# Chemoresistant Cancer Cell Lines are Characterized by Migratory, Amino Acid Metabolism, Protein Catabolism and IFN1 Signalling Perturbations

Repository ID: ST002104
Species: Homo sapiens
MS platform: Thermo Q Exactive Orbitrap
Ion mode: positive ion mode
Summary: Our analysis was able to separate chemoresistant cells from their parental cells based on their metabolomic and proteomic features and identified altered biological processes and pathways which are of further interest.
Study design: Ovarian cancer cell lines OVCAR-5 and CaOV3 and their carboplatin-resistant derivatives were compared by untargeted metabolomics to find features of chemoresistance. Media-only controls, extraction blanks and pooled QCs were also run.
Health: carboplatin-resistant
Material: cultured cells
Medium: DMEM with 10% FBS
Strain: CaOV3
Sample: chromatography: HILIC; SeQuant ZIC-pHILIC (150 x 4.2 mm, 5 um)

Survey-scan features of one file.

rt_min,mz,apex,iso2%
16.48,312.8921,6.5e6,-
16.51,184.9201,1.7e7,-
16.53,144.9276,6.3e7,8
16.61,266.8656,8.2e6,-
16.62,200.8941,1.3e7,-
16.67,282.8395,7.5e6,-
16.74,160.9015,5.8e7,15
16.79,216.8679,1.2e7,-
16.79,298.8134,9.9e6,-
16.89,96.9279,6.2e6,-
16.94,337.1716,1.9e7,2
16.94,223.0747,1.2e7,4
16.94,261.0306,5.6e6,12
17.03,96.9279,7.1e6,-
17.06,138.9195,6.1e6,-
17.09,276.8315,1.5e7,-
17.11,176.8754,1.3e8,-
17.11,338.8319,1.1e7,-
17.11,438.7883,9.7e6,-
17.15,94.9298,4.6e7,-
17.15,376.7877,1.4e7,-
17.15,638.7005,1.1e7,61
17.15,96.9279,7.7e6,-
17.15,378.7858,5.6e6,-
17.17,314.7872,1.4e7,-
17.18,343.0536,5.1e7,8
17.18,305.0978,3.6e7,2
17.21,178.8734,2.8e7,-
17.21,476.7443,8.9e6,-
17.23,232.8417,1.2e7,-
17.26,538.7451,8.4e6,-
17.35,307.0833,1.5e7,-
17.35,613.1588,1.5e7,13
17.36,491.2996,1.0e7,-
17.59,359.2372,6.3e6,-
17.73,194.1025,1.1e7,-
17.79,96.9279,5.6e6,-
18.70,250.0509,1.9e7,-
18.70,230.9901,8.6e6,8
18.83,174.8865,7.4e6,-
19.01,235.9130,4.4e7,-
19.01,237.9111,9.7e6,-
19.01,679.5108,8.9e6,-
19.01,470.3702,7.3e6,-
19.02,144.9822,1.6e8,45
19.02,233.9148,4.8e7,-
19.02,227.1754,3.7e7,-
19.02,453.3436,3.4e7,-
19.02,324.8455,1.2e7,43
19.02,322.8471,8.8e6,-
19.10,103.9555,8.5e6,-
19.22,205.1548,8.2e6,-
19.35,340.7609,3.0e7,-
19.68,454.3468,9.8e6,-
19.68,598.0683,6.2e6,5
19.98,340.2593,7.3e7,-
20.02,373.2331,9.2e6,-
20.15,212.0952,9.0e7,4
20.16,360.0325,3.4e7,9
20.19,681.1013,1.0e7,15
20.21,322.0765,2.8e8,3
20.21,304.0662,1.1e7,-
20.21,660.1728,1.0e7,9
20.21,367.1345,8.6e6,-
20.21,339.1033,6.5e6,-
20.22,665.1283,4.2e7,7
20.22,344.0584,4.1e7,3
20.25,308.0909,1.6e7,-
20.30,132.1020,7.4e6,-
20.34,175.1442,1.7e7,-
20.34,118.0864,8.4e6,-
20.34,265.1117,6.1e6,-
20.59,203.1503,6.6e7,5
20.73,189.1598,4.3e7,-
21.09,246.1812,5.8e7,1
21.14,133.0973,4.2e7,-
21.14,116.0708,2.0e7,-
21.36,161.1286,1.4e7,-
21.78,343.1446,1.2e7,-
21.78,169.0948,6.9e6,-
21.81,130.0864,7.2e7,-
21.81,191.1028,8.0e6,-
21.82,147.1128,3.5e8,-
21.82,293.2182,9.2e6,-
23.05,175.1190,3.5e8,-
23.11,185.1273,7.6e6,-
27.00,413.7783,6.0e6,66
27.02,130.9667,1.4e7,50
27.07,212.0951,1.4e8,5
27.07,308.0910,4.0e7,4
27.17,288.2533,8.5e6,-
27.22,340.2593,2.6e8,-
27.26,276.1957,8.3e6,-
27.31,340.7609,1.1e8,-
27.40,453.3436,5.0e8,5
27.40,470.3702,1.9e8,5
27.42,227.1754,2.6e8,-
27.54,453.8452,1.1e7,-
27.55,680.5139,8.4e7,-
27.55,696.5376,5.5e7,10
27.60,681.5169,2.0e7,-
27.61,679.5108,2.0e8,-
27.61,701.4929,1.3e7,13
27.63,475.3255,7.5e6,-
28.62,145.0011,7.0e6,-
28.71,146.9894,6.8e6,-
28.84,145.9791,1.2e7,-
28.84,123.9645,6.1e6,-
28.87,144.9871,2.2e7,-
28.87,144.9700,8.3e6,-
28.87,146.9854,7.4e6,-
28.88,145.9854,6.1e7,-
28.88,121.9663,1.3e7,-
28.88,330.1236,7.0e6,-
28.90,103.9555,7.0e7,-
28.94,147.9835,2.9e7,-
28.96,144.9911,1.6e7,-
28.96,144.9938,1.3e7,-
29.00,144.9632,6.8e6,-
29.03,144.9598,5.6e6,-
29.06,144.9822,1.4e9,-
29.06,146.9803,6.4e8,-
29.08,105.9537,3.2e7,-
29.40,144.9663,6.5e6,-
29.43,145.0014,8.7e6,-
29.45,144.9701,6.0e6,-
29.60,145.0041,6.1e6,-
29.81,145.0013,6.6e6,-
30.02,145.0011,6.1e6,-
